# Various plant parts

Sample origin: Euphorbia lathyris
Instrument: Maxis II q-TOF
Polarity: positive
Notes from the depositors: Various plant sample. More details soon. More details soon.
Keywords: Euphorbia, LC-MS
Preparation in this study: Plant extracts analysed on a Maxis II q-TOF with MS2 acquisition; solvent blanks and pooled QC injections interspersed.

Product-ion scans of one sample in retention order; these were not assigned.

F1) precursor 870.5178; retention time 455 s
peakList <- data.frame(x = c(107.086, 109.102, 145.096, 215.143, 273.182, 275.196, 289.175, 347.222, 349.233, 623.435),
  i = c(568, 593, 467, 486, 707, 1000, 709, 918, 891, 476))

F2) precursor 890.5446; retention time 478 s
peakList <- data.frame(x = c(109.100, 121.102, 135.118, 159.120, 229.146, 241.146, 259.209, 261.217, 335.259, 890.551),
  i = c(723, 646, 601, 579, 1000, 681, 582, 629, 733, 991))

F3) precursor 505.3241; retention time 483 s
peakList <- data.frame(x = c(121.100, 177.054, 178.057, 313.182, 360.205, 361.210, 469.328, 471.347, 487.344, 488.356),
  i = c(73, 1000, 65, 71, 57, 71, 84, 92, 222, 170))

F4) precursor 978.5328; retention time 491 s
peakList <- data.frame(x = c(175.147, 253.194, 271.205, 281.191, 299.199, 375.233, 403.228, 421.237, 422.238, 481.258),
  i = c(76, 75, 113, 261, 346, 61, 71, 1000, 190, 148))

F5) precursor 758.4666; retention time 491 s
peakList <- data.frame(x = c(211.134, 261.217, 285.166, 301.164, 335.257, 336.253, 527.360, 543.361, 561.375, 562.383),
  i = c(71, 89, 117, 1000, 869, 114, 80, 101, 765, 170))

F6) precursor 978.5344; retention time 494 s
peakList <- data.frame(x = c(175.148, 253.195, 271.207, 281.189, 299.201, 375.231, 403.228, 421.236, 422.239, 481.259),
  i = c(79, 78, 141, 198, 392, 53, 68, 1000, 181, 188))

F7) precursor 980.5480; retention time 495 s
peakList <- data.frame(x = c(265.194, 271.205, 281.189, 283.204, 299.199, 421.237, 422.239, 423.246, 465.262, 481.258),
  i = c(304, 149, 211, 376, 358, 1000, 279, 115, 143, 153))

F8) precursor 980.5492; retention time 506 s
peakList <- data.frame(x = c(265.194, 271.204, 281.189, 283.205, 299.200, 405.240, 421.237, 422.240, 465.263, 481.257),
  i = c(318, 142, 233, 453, 390, 138, 1000, 223, 177, 198))

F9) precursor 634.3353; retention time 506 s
peakList <- data.frame(x = c(105.033, 107.049, 227.107, 265.158, 283.168, 293.152, 311.163, 312.167, 329.172, 451.211),
  i = c(199, 159, 148, 365, 446, 554, 1000, 174, 271, 214))

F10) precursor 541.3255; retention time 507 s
peakList <- data.frame(x = c(145.029, 175.076, 177.054, 178.056, 267.178, 295.166, 313.177, 314.180, 505.315, 506.320),
  i = c(91, 35, 1000, 239, 77, 54, 82, 41, 48, 102))

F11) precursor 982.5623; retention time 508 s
peakList <- data.frame(x = c(105.032, 227.142, 265.194, 283.205, 284.208, 301.216, 387.232, 405.242, 423.249, 465.263),
  i = c(115, 117, 659, 1000, 131, 140, 244, 283, 133, 381))

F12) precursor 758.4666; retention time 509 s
peakList <- data.frame(x = c(211.132, 261.221, 267.159, 285.168, 301.163, 302.166, 335.256, 336.258, 561.377, 562.372),
  i = c(93, 97, 49, 72, 1000, 87, 483, 70, 335, 58))

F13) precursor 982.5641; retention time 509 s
peakList <- data.frame(x = c(227.142, 255.210, 265.194, 283.205, 284.209, 301.215, 387.231, 405.241, 423.253, 465.263),
  i = c(112, 112, 727, 1000, 111, 157, 262, 324, 167, 375))

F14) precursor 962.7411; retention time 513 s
peakList <- data.frame(x = c(421.348, 437.336, 438.344, 439.352, 440.360, 455.351, 456.357, 473.361, 474.365, 490.387),
  i = c(24, 43, 20, 138, 34, 136, 20, 1000, 214, 96))

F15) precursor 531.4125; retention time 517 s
peakList <- data.frame(x = c(151.078, 163.115, 205.128, 261.228, 285.187, 295.168, 498.293, 513.290, 514.401, 531.411),
  i = c(220, 212, 138, 178, 149, 275, 142, 168, 309, 1000))

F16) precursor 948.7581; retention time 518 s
peakList <- data.frame(x = c(423.361, 437.336, 441.370, 455.353, 459.382, 460.387, 473.361, 474.362, 476.410, 490.392),
  i = c(77, 54, 91, 102, 1000, 127, 870, 221, 87, 52))

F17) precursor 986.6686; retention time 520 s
peakList <- data.frame(x = c(149.137, 313.178, 314.185, 437.339, 455.353, 456.354, 473.362, 474.365, 490.385, 497.294),
  i = c(30, 288, 35, 65, 133, 39, 1000, 192, 22, 40))

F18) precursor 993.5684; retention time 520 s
peakList <- data.frame(x = c(139.110, 267.174, 277.159, 295.168, 313.180, 314.184, 331.188, 495.342, 496.343, 497.289),
  i = c(49, 87, 48, 339, 1000, 109, 119, 66, 52, 93))

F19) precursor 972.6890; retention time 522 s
peakList <- data.frame(x = c(251.197, 313.177, 423.359, 441.370, 442.373, 459.380, 459.454, 460.384, 476.406, 497.281),
  i = c(25, 238, 175, 161, 25, 1000, 26, 185, 91, 34))

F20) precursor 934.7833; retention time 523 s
peakList <- data.frame(x = c(251.197, 423.358, 441.368, 459.380, 460.383, 476.405, 477.410),
  i = c(27, 104, 122, 1000, 188, 141, 26))

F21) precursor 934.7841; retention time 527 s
peakList <- data.frame(x = c(251.200, 423.361, 441.373, 459.384, 460.386, 476.409, 477.410),
  i = c(25, 86, 93, 1000, 167, 130, 24))

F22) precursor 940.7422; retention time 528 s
peakList <- data.frame(x = c(481.364, 482.368, 482.430, 483.369, 940.742),
  i = c(1000, 644, 27, 57, 101))

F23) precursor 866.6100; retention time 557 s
peakList <- data.frame(x = c(149.096, 265.157, 270.315, 271.317, 283.170, 293.152, 311.163, 866.614),
  i = c(29, 25, 1000, 101, 26, 48, 185, 104))

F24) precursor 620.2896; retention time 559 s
peakList <- data.frame(x = c(265.161, 313.178, 333.144, 334.147, 365.173, 393.168, 394.169, 453.190, 454.191, 620.290),
  i = c(63, 49, 230, 59, 115, 788, 439, 953, 543, 1000))

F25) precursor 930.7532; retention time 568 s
peakList <- data.frame(x = c(439.355, 457.367, 458.371, 474.393),
  i = c(75, 1000, 192, 102))

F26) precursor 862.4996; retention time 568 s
peakList <- data.frame(x = c(93.069, 95.084, 147.115, 227.134, 351.242, 406.362, 706.373, 776.428, 816.460, 862.509),
  i = c(67, 69, 73, 64, 68, 73, 97, 88, 123, 1000))

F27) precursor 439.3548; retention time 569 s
peakList <- data.frame(x = c(121.101, 133.085, 231.169, 239.148, 283.202, 309.219, 403.334, 421.346, 422.351, 439.358),
  i = c(88, 53, 52, 118, 58, 63, 125, 411, 97, 1000))

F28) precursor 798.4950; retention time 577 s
peakList <- data.frame(x = c(95.082, 147.118, 165.131, 335.257, 336.259, 341.195, 567.400, 601.406, 602.401, 798.505),
  i = c(62, 69, 91, 1000, 159, 379, 57, 548, 91, 70))

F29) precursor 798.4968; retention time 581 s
peakList <- data.frame(x = c(165.127, 239.161, 261.218, 335.257, 336.261, 341.196, 601.409, 602.415, 619.421, 798.492),
  i = c(61, 57, 67, 1000, 147, 604, 694, 160, 78, 80))

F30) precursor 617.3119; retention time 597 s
peakList <- data.frame(x = c(107.049, 247.148, 265.158, 275.143, 283.168, 293.153, 311.164, 312.167, 329.174, 433.200),
  i = c(137, 135, 266, 130, 164, 448, 1000, 165, 130, 112))

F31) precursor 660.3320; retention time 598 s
peakList <- data.frame(x = c(265.160, 293.153, 309.167, 311.167, 325.162, 337.160, 354.175, 355.171, 356.169, 477.208),
  i = c(165, 199, 123, 94, 525, 204, 150, 1000, 116, 101))

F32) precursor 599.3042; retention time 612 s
peakList <- data.frame(x = c(107.048, 149.096, 237.162, 247.148, 265.157, 275.141, 283.167, 293.153, 311.163, 312.166),
  i = c(922, 691, 197, 161, 437, 200, 266, 859, 1000, 251))

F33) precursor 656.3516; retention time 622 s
peakList <- data.frame(x = c(107.048, 149.095, 227.105, 265.158, 275.144, 283.169, 293.152, 311.163, 353.172, 371.184),
  i = c(252, 287, 165, 490, 228, 237, 1000, 891, 498, 163))

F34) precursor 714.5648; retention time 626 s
peakList <- data.frame(x = c(147.116, 149.132, 175.146, 177.163, 215.178, 271.242, 272.245, 331.262, 332.264, 349.274),
  i = c(64, 28, 30, 23, 40, 1000, 130, 198, 23, 23))

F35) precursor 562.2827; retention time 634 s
peakList <- data.frame(x = c(133.067, 175.112, 189.087, 313.177, 335.161, 336.164, 395.183, 396.185, 501.262, 562.283),
  i = c(150, 133, 90, 140, 454, 215, 971, 420, 114, 1000))

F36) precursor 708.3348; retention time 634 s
peakList <- data.frame(x = c(105.033, 121.028, 161.099, 265.157, 275.143, 283.169, 293.151, 294.154, 311.162, 312.168),
  i = c(80, 165, 110, 155, 103, 181, 424, 89, 1000, 99))

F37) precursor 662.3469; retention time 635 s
peakList <- data.frame(x = c(265.156, 293.156, 309.164, 311.160, 325.160, 327.179, 337.164, 354.173, 355.171, 356.179),
  i = c(179, 222, 125, 129, 451, 127, 206, 193, 1000, 114))

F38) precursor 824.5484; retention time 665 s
peakList <- data.frame(x = c(229.142, 261.221, 275.199, 335.256, 336.262, 349.235, 489.357, 529.385, 609.450, 627.462),
  i = c(339, 193, 221, 1000, 149, 399, 372, 204, 339, 205))

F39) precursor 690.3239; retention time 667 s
peakList <- data.frame(x = c(163.074, 229.142, 247.144, 255.167, 265.157, 275.142, 293.152, 311.162, 312.167, 493.387),
  i = c(624, 146, 129, 84, 153, 91, 373, 1000, 144, 144))

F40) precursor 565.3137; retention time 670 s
peakList <- data.frame(x = c(107.048, 149.096, 177.127, 265.159, 267.174, 293.152, 295.168, 311.163, 313.179, 565.316),
  i = c(310, 219, 509, 171, 140, 319, 210, 291, 1000, 259))

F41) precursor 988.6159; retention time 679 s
peakList <- data.frame(x = c(149.133, 259.208, 261.219, 335.257, 336.264, 529.392, 530.401, 611.466, 613.480, 614.486),
  i = c(98, 117, 97, 1000, 165, 367, 113, 98, 653, 109))

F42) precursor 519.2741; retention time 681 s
peakList <- data.frame(x = c(77.039, 107.047, 149.096, 283.258, 293.153, 294.166, 295.167, 353.173, 354.179, 459.256),
  i = c(26, 320, 214, 24, 41, 24, 22, 1000, 115, 46))

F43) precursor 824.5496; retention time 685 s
peakList <- data.frame(x = c(229.142, 261.220, 269.175, 275.199, 335.257, 349.237, 529.387, 530.390, 609.451, 627.458),
  i = c(256, 141, 342, 205, 1000, 316, 623, 150, 262, 157))

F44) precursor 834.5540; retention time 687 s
peakList <- data.frame(x = c(229.143, 273.187, 313.272, 314.279, 347.218, 365.227, 467.375, 507.400, 508.417, 834.551),
  i = c(94, 157, 1000, 95, 147, 86, 232, 319, 89, 117))

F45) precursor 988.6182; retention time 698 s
peakList <- data.frame(x = c(259.203, 333.242, 335.257, 337.273, 349.234, 489.354, 531.403, 571.435, 613.481, 614.482),
  i = c(234, 287, 336, 855, 170, 177, 194, 178, 1000, 274))

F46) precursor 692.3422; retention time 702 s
peakList <- data.frame(x = c(107.048, 149.094, 247.146, 251.142, 265.158, 275.143, 283.168, 293.153, 311.163, 312.165),
  i = c(114, 124, 63, 49, 110, 78, 99, 385, 1000, 115))

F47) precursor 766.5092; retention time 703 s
peakList <- data.frame(x = c(121.101, 217.154, 235.171, 261.220, 309.205, 310.212, 335.256, 336.261, 569.420, 570.421),
  i = c(64, 57, 109, 52, 597, 58, 1000, 124, 946, 183))

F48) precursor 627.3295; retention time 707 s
peakList <- data.frame(x = c(105.034, 107.049, 177.127, 195.118, 223.110, 247.146, 265.158, 283.170, 293.154, 311.162),
  i = c(152, 511, 1000, 111, 109, 105, 209, 114, 364, 421))

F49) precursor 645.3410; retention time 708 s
peakList <- data.frame(x = c(177.127, 247.147, 265.158, 275.140, 283.169, 293.152, 311.163, 312.164, 329.173, 433.201),
  i = c(326, 152, 301, 126, 150, 476, 1000, 145, 161, 143))

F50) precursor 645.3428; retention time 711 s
peakList <- data.frame(x = c(151.111, 177.126, 247.147, 265.158, 275.143, 283.168, 293.152, 294.156, 311.164, 312.167),
  i = c(147, 152, 134, 291, 173, 147, 502, 127, 1000, 266))

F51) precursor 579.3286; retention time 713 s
peakList <- data.frame(x = c(107.047, 149.096, 177.054, 177.125, 237.168, 265.154, 283.174, 293.152, 311.161, 313.183),
  i = c(289, 390, 1000, 426, 187, 287, 133, 327, 354, 153))

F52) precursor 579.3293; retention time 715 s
peakList <- data.frame(x = c(107.051, 149.097, 177.053, 177.127, 293.151, 311.162, 313.179, 317.182, 335.196, 579.335),
  i = c(222, 246, 624, 1000, 418, 389, 321, 198, 210, 285))

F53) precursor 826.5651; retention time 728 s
peakList <- data.frame(x = c(229.142, 269.174, 275.201, 337.272, 338.280, 349.236, 491.373, 531.402, 611.466, 629.473),
  i = c(264, 134, 182, 1000, 173, 277, 204, 254, 274, 132))

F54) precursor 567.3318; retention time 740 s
peakList <- data.frame(x = c(107.049, 177.126, 251.143, 267.174, 277.158, 295.169, 313.181, 314.182, 355.189, 567.332),
  i = c(39, 81, 52, 76, 49, 161, 1000, 95, 53, 218))

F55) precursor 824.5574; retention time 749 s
peakList <- data.frame(x = c(259.205, 261.220, 275.200, 333.241, 335.258, 349.237, 529.387, 569.418, 611.467, 612.470),
  i = c(182, 128, 128, 281, 1000, 180, 240, 167, 932, 184))

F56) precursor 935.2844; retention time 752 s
peakList <- data.frame(x = c(175.146, 191.178, 207.173, 217.195, 247.205, 407.365, 425.377, 426.380, 441.373, 442.375),
  i = c(50, 49, 49, 80, 70, 85, 434, 121, 1000, 362))

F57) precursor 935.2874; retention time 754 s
peakList <- data.frame(x = c(109.101, 207.174, 217.194, 247.206, 407.367, 425.378, 426.381, 441.373, 442.377, 443.379),
  i = c(50, 48, 57, 70, 78, 458, 154, 1000, 369, 46))

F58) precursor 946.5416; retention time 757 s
peakList <- data.frame(x = c(105.033, 173.130, 175.146, 227.142, 255.210, 265.192, 283.204, 284.207, 405.239, 406.242),
  i = c(696, 102, 246, 116, 84, 123, 1000, 124, 929, 151))

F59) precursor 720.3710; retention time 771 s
peakList <- data.frame(x = c(105.033, 151.111, 247.147, 265.158, 275.144, 293.152, 294.156, 311.164, 353.173, 415.188),
  i = c(218, 412, 169, 373, 210, 1000, 144, 494, 751, 196))

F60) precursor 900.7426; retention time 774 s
peakList <- data.frame(x = c(217.194, 245.190, 409.347, 423.360, 427.357, 428.359, 439.358, 440.360, 444.386, 457.366),
  i = c(70, 122, 210, 247, 1000, 163, 295, 71, 131, 198))
